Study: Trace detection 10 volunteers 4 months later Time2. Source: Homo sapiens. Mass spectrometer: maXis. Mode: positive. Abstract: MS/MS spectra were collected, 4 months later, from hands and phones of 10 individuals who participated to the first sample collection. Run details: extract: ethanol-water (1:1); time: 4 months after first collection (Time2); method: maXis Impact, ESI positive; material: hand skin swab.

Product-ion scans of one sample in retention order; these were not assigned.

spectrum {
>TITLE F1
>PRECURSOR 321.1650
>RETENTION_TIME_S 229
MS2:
#1 Mz 97.0380 Int 390
#2 Mz 99.0421 Int 356
#3 Mz 113.0873 Int 492
#4 Mz 119.0803 Int 398
#5 Mz 121.0605 Int 525
#6 Mz 141.9834 Int 365
#7 Mz 164.9844 Int 407
#8 Mz 165.0893 Int 381
#9 Mz 185.1366 Int 356
#10 Mz 199.0703 Int 534
#11 Mz 201.0916 Int 619
#12 Mz 219.1679 Int 407
#13 Mz 221.0576 Int 585
#14 Mz 226.1347 Int 492
#15 Mz 229.9637 Int 424
#16 Mz 230.9819 Int 390
#17 Mz 235.0986 Int 542
#18 Mz 237.1140 Int 517
#19 Mz 237.9851 Int 492
#20 Mz 247.0808 Int 932
#21 Mz 251.0740 Int 398
#22 Mz 259.1736 Int 381
#23 Mz 263.0973 Int 432
#24 Mz 263.1231 Int 500
#25 Mz 265.2031 Int 500
#26 Mz 266.1081 Int 483
#27 Mz 277.1352 Int 415
#28 Mz 277.1882 Int 441
#29 Mz 289.1674 Int 347
#30 Mz 295.9381 Int 534
#31 Mz 297.0588 Int 415
#32 Mz 299.1377 Int 1000
#33 Mz 303.1648 Int 347
#34 Mz 311.1980 Int 508
#35 Mz 319.1548 Int 720
#36 Mz 319.1907 Int 356
}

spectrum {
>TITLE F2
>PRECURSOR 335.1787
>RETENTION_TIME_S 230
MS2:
#1 Mz 89.0608 Int 48
#2 Mz 107.0842 Int 38
#3 Mz 112.0841 Int 47
#4 Mz 113.0597 Int 48
#5 Mz 123.0415 Int 42
#6 Mz 125.0943 Int 42
#7 Mz 137.0584 Int 58
#8 Mz 171.0960 Int 48
#9 Mz 178.1360 Int 52
#10 Mz 187.9199 Int 44
#11 Mz 192.1008 Int 48
#12 Mz 194.0505 Int 46
#13 Mz 196.0462 Int 40
#14 Mz 199.0589 Int 40
#15 Mz 201.0930 Int 60
#16 Mz 202.8961 Int 50
#17 Mz 204.0942 Int 46
#18 Mz 205.0963 Int 44
#19 Mz 225.0225 Int 51
#20 Mz 228.1021 Int 45
#21 Mz 231.0513 Int 41
#22 Mz 240.0835 Int 53
#23 Mz 243.0748 Int 50
#24 Mz 245.1146 Int 40
#25 Mz 251.0990 Int 41
#26 Mz 265.0765 Int 47
#27 Mz 269.1750 Int 43
#28 Mz 277.1118 Int 48
#29 Mz 283.1376 Int 50
#30 Mz 294.1193 Int 50
#31 Mz 319.1830 Int 44
#32 Mz 325.1702 Int 56
#33 Mz 325.6692 Int 52
#34 Mz 325.7462 Int 65
#35 Mz 333.1654 Int 114
#36 Mz 335.1802 Int 1000
}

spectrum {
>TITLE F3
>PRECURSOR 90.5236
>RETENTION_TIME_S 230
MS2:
#1 Mz 79.0149 Int 658
#2 Mz 81.5170 Int 246
#3 Mz 88.0223 Int 1000
#4 Mz 88.5432 Int 110
#5 Mz 88.9969 Int 221
#6 Mz 90.5234 Int 482
}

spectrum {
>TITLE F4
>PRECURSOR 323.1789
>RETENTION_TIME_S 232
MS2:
#1 Mz 95.0853 Int 150
#2 Mz 105.0774 Int 145
#3 Mz 111.1171 Int 142
#4 Mz 123.0415 Int 120
#5 Mz 135.1106 Int 125
#6 Mz 145.0975 Int 145
#7 Mz 151.1088 Int 147
#8 Mz 157.0824 Int 175
#9 Mz 167.0745 Int 150
#10 Mz 174.9997 Int 125
#11 Mz 181.0406 Int 165
#12 Mz 181.0781 Int 147
#13 Mz 181.1210 Int 130
#14 Mz 187.1013 Int 150
#15 Mz 195.0972 Int 135
#16 Mz 214.0099 Int 140
#17 Mz 219.0942 Int 122
#18 Mz 223.0892 Int 130
#19 Mz 232.0660 Int 160
#20 Mz 236.1068 Int 142
#21 Mz 243.1029 Int 190
#22 Mz 249.1445 Int 217
#23 Mz 253.0678 Int 130
#24 Mz 260.1935 Int 140
#25 Mz 262.1458 Int 209
#26 Mz 275.1567 Int 137
#27 Mz 287.1640 Int 180
#28 Mz 301.1410 Int 147
#29 Mz 305.1837 Int 224
#30 Mz 306.2043 Int 130
#31 Mz 307.1177 Int 135
#32 Mz 307.1840 Int 257
#33 Mz 314.6659 Int 132
#34 Mz 315.1391 Int 187
#35 Mz 321.2596 Int 132
#36 Mz 323.1825 Int 1000
}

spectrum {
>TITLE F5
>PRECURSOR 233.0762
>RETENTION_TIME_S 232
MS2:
#1 Mz 99.0441 Int 267
#2 Mz 99.9852 Int 242
#3 Mz 131.0788 Int 200
#4 Mz 134.0600 Int 224
#5 Mz 135.0805 Int 297
#6 Mz 139.1025 Int 339
#7 Mz 141.1380 Int 133
#8 Mz 144.0493 Int 285
#9 Mz 148.0855 Int 352
#10 Mz 153.0921 Int 279
#11 Mz 155.1006 Int 97
#12 Mz 169.0172 Int 291
#13 Mz 171.1169 Int 279
#14 Mz 175.1182 Int 333
#15 Mz 178.0432 Int 206
#16 Mz 183.1651 Int 206
#17 Mz 185.0852 Int 236
#18 Mz 192.0568 Int 345
#19 Mz 200.1050 Int 364
#20 Mz 201.0521 Int 321
#21 Mz 201.0916 Int 430
#22 Mz 203.1004 Int 406
#23 Mz 204.0745 Int 279
#24 Mz 213.0938 Int 364
#25 Mz 214.0798 Int 333
#26 Mz 221.1050 Int 352
#27 Mz 222.1042 Int 479
#28 Mz 223.0698 Int 461
#29 Mz 225.1123 Int 267
#30 Mz 229.0712 Int 321
#31 Mz 233.0788 Int 1000
}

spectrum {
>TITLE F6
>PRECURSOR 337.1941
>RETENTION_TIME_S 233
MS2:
#1 Mz 95.0971 Int 218
#2 Mz 97.0615 Int 243
#3 Mz 107.0823 Int 209
#4 Mz 109.0623 Int 209
#5 Mz 117.0885 Int 255
#6 Mz 126.0624 Int 523
#7 Mz 139.0862 Int 222
#8 Mz 146.1014 Int 285
#9 Mz 148.9928 Int 218
#10 Mz 151.0422 Int 255
#11 Mz 165.0868 Int 222
#12 Mz 167.0669 Int 255
#13 Mz 173.0752 Int 230
#14 Mz 197.1348 Int 209
#15 Mz 201.1538 Int 209
#16 Mz 209.0517 Int 209
#17 Mz 209.1063 Int 251
#18 Mz 217.1045 Int 251
#19 Mz 230.9699 Int 259
#20 Mz 231.0418 Int 234
#21 Mz 238.1235 Int 285
#22 Mz 259.1193 Int 230
#23 Mz 262.0429 Int 251
#24 Mz 265.1805 Int 226
#25 Mz 275.1609 Int 218
#26 Mz 283.1313 Int 347
#27 Mz 291.0864 Int 268
#28 Mz 295.0864 Int 238
#29 Mz 297.0747 Int 1000
#30 Mz 298.0821 Int 351
#31 Mz 299.0622 Int 230
#32 Mz 315.0898 Int 372
#33 Mz 317.2096 Int 222
#34 Mz 318.1673 Int 238
#35 Mz 335.1798 Int 515
#36 Mz 335.6793 Int 326
}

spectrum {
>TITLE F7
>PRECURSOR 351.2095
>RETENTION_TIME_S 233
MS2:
#1 Mz 102.0516 Int 79
#2 Mz 110.0727 Int 75
#3 Mz 114.0886 Int 67
#4 Mz 123.1211 Int 67
#5 Mz 127.1036 Int 76
#6 Mz 139.0815 Int 76
#7 Mz 153.0552 Int 81
#8 Mz 157.1000 Int 70
#9 Mz 159.0643 Int 75
#10 Mz 178.0805 Int 97
#11 Mz 183.0640 Int 84
#12 Mz 201.0772 Int 173
#13 Mz 215.1062 Int 99
#14 Mz 229.0803 Int 71
#15 Mz 232.0753 Int 95
#16 Mz 249.1353 Int 89
#17 Mz 251.1435 Int 68
#18 Mz 260.1327 Int 67
#19 Mz 283.1614 Int 108
#20 Mz 288.0992 Int 72
#21 Mz 291.0539 Int 125
#22 Mz 292.1331 Int 81
#23 Mz 299.1930 Int 67
#24 Mz 305.8983 Int 68
#25 Mz 309.1266 Int 76
#26 Mz 310.2019 Int 79
#27 Mz 313.2202 Int 80
#28 Mz 314.2178 Int 70
#29 Mz 321.1528 Int 123
#30 Mz 327.0789 Int 111
#31 Mz 328.1201 Int 74
#32 Mz 329.8601 Int 88
#33 Mz 341.1681 Int 68
#34 Mz 349.1691 Int 145
#35 Mz 349.1963 Int 334
#36 Mz 351.2109 Int 1000
}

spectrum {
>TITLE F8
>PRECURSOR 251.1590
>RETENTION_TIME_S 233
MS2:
#1 Mz 95.0893 Int 52
#2 Mz 105.0265 Int 71
#3 Mz 106.0734 Int 63
#4 Mz 109.0623 Int 65
#5 Mz 111.0794 Int 126
#6 Mz 127.1117 Int 200
#7 Mz 128.9870 Int 78
#8 Mz 132.9586 Int 47
#9 Mz 139.1096 Int 68
#10 Mz 147.0653 Int 72
#11 Mz 151.1187 Int 73
#12 Mz 159.0342 Int 55
#13 Mz 164.0604 Int 78
#14 Mz 165.0127 Int 72
#15 Mz 169.1217 Int 65
#16 Mz 184.1226 Int 77
#17 Mz 193.0733 Int 69
#18 Mz 193.0927 Int 88
#19 Mz 193.1286 Int 49
#20 Mz 195.0862 Int 65
#21 Mz 206.1068 Int 55
#22 Mz 207.1023 Int 55
#23 Mz 209.0862 Int 67
#24 Mz 228.0874 Int 65
#25 Mz 229.0803 Int 70
#26 Mz 230.0906 Int 68
#27 Mz 230.1148 Int 56
#28 Mz 232.0631 Int 65
#29 Mz 233.1437 Int 61
#30 Mz 234.1233 Int 51
#31 Mz 240.9975 Int 47
#32 Mz 241.1056 Int 71
#33 Mz 242.0894 Int 56
#34 Mz 244.0939 Int 76
#35 Mz 245.1087 Int 71
#36 Mz 251.1607 Int 1000
}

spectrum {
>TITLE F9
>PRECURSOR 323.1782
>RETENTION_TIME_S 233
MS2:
#1 Mz 91.0516 Int 474
#2 Mz 133.1009 Int 405
#3 Mz 135.0783 Int 435
#4 Mz 139.1143 Int 512
#5 Mz 149.0997 Int 474
#6 Mz 149.1313 Int 428
#7 Mz 153.0921 Int 451
#8 Mz 161.0939 Int 504
#9 Mz 163.1135 Int 405
#10 Mz 165.0894 Int 420
#11 Mz 167.0643 Int 458
#12 Mz 182.0705 Int 466
#13 Mz 184.0713 Int 542
#14 Mz 186.0451 Int 481
#15 Mz 197.1068 Int 367
#16 Mz 202.1034 Int 405
#17 Mz 202.1770 Int 389
#18 Mz 215.0584 Int 435
#19 Mz 222.0887 Int 496
#20 Mz 235.0866 Int 435
#21 Mz 245.1118 Int 512
#22 Mz 246.0412 Int 397
#23 Mz 253.0870 Int 367
#24 Mz 264.1315 Int 397
#25 Mz 265.1773 Int 405
#26 Mz 270.1853 Int 382
#27 Mz 272.0631 Int 389
#28 Mz 276.0695 Int 428
#29 Mz 291.0728 Int 443
#30 Mz 294.2119 Int 405
#31 Mz 304.2194 Int 466
#32 Mz 307.1109 Int 512
#33 Mz 314.1579 Int 443
#34 Mz 317.2485 Int 565
#35 Mz 321.1689 Int 1000
#36 Mz 321.2088 Int 581
}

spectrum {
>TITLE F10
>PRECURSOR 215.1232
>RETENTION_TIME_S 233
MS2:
#1 Mz 109.0644 Int 302
#2 Mz 109.0997 Int 1000
#3 Mz 110.1082 Int 379
#4 Mz 119.9419 Int 431
#5 Mz 123.0770 Int 491
#6 Mz 123.1211 Int 474
#7 Mz 127.0757 Int 483
#8 Mz 129.9738 Int 103
#9 Mz 133.1101 Int 526
#10 Mz 141.0932 Int 560
#11 Mz 144.0590 Int 526
#12 Mz 147.0966 Int 457
#13 Mz 151.0721 Int 422
#14 Mz 151.1112 Int 689
#15 Mz 152.1161 Int 397
#16 Mz 163.1491 Int 310
#17 Mz 169.0768 Int 457
#18 Mz 169.1241 Int 457
#19 Mz 175.0814 Int 543
#20 Mz 179.1098 Int 310
#21 Mz 187.0944 Int 379
#22 Mz 194.1062 Int 431
#23 Mz 197.1180 Int 578
#24 Mz 197.1487 Int 267
#25 Mz 198.2121 Int 138
#26 Mz 199.1715 Int 448
#27 Mz 199.1940 Int 147
#28 Mz 203.1091 Int 689
#29 Mz 204.0661 Int 457
#30 Mz 213.0387 Int 500
}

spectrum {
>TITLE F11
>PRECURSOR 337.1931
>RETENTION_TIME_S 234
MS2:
#1 Mz 112.0884 Int 281
#2 Mz 120.0763 Int 302
#3 Mz 123.0791 Int 259
#4 Mz 123.1144 Int 376
#5 Mz 127.9599 Int 281
#6 Mz 139.0744 Int 291
#7 Mz 153.0945 Int 281
#8 Mz 161.0938 Int 349
#9 Mz 172.9940 Int 291
#10 Mz 195.0639 Int 386
#11 Mz 223.0209 Int 275
#12 Mz 231.0696 Int 302
#13 Mz 268.1607 Int 291
#14 Mz 273.1375 Int 275
#15 Mz 275.1806 Int 291
#16 Mz 276.0694 Int 323
#17 Mz 276.2289 Int 302
#18 Mz 277.1419 Int 270
#19 Mz 277.1651 Int 312
#20 Mz 279.1450 Int 344
#21 Mz 292.0684 Int 302
#22 Mz 293.1408 Int 275
#23 Mz 293.1885 Int 318
#24 Mz 297.0744 Int 582
#25 Mz 307.1177 Int 312
#26 Mz 311.1163 Int 318
#27 Mz 315.0967 Int 370
#28 Mz 317.1165 Int 386
#29 Mz 318.0642 Int 333
#30 Mz 318.1494 Int 281
#31 Mz 318.2098 Int 312
#32 Mz 319.1882 Int 519
#33 Mz 325.1094 Int 307
#34 Mz 325.1379 Int 302
#35 Mz 328.1317 Int 281
#36 Mz 335.1841 Int 1000
}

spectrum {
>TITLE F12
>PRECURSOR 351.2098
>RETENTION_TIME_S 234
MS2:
#1 Mz 96.0504 Int 371
#2 Mz 113.0937 Int 419
#3 Mz 123.0394 Int 385
#4 Mz 127.0721 Int 378
#5 Mz 135.0528 Int 561
#6 Mz 136.1142 Int 392
#7 Mz 181.1532 Int 344
#8 Mz 187.1433 Int 365
#9 Mz 188.0729 Int 378
#10 Mz 188.2148 Int 371
#11 Mz 189.0650 Int 365
#12 Mz 191.0157 Int 385
#13 Mz 191.0625 Int 392
#14 Mz 194.1283 Int 432
#15 Mz 198.1027 Int 351
#16 Mz 239.1102 Int 392
#17 Mz 255.1840 Int 480
#18 Mz 264.1281 Int 365
#19 Mz 279.1334 Int 365
#20 Mz 281.1621 Int 351
#21 Mz 288.0787 Int 371
#22 Mz 290.1227 Int 365
#23 Mz 292.0650 Int 351
#24 Mz 293.1696 Int 378
#25 Mz 309.1825 Int 419
#26 Mz 311.0435 Int 398
#27 Mz 311.0730 Int 405
#28 Mz 327.0700 Int 547
#29 Mz 328.0876 Int 439
#30 Mz 333.2014 Int 412
#31 Mz 334.1597 Int 520
#32 Mz 335.1804 Int 371
#33 Mz 335.2095 Int 358
#34 Mz 339.1198 Int 439
#35 Mz 349.1578 Int 608
#36 Mz 349.1992 Int 1000
}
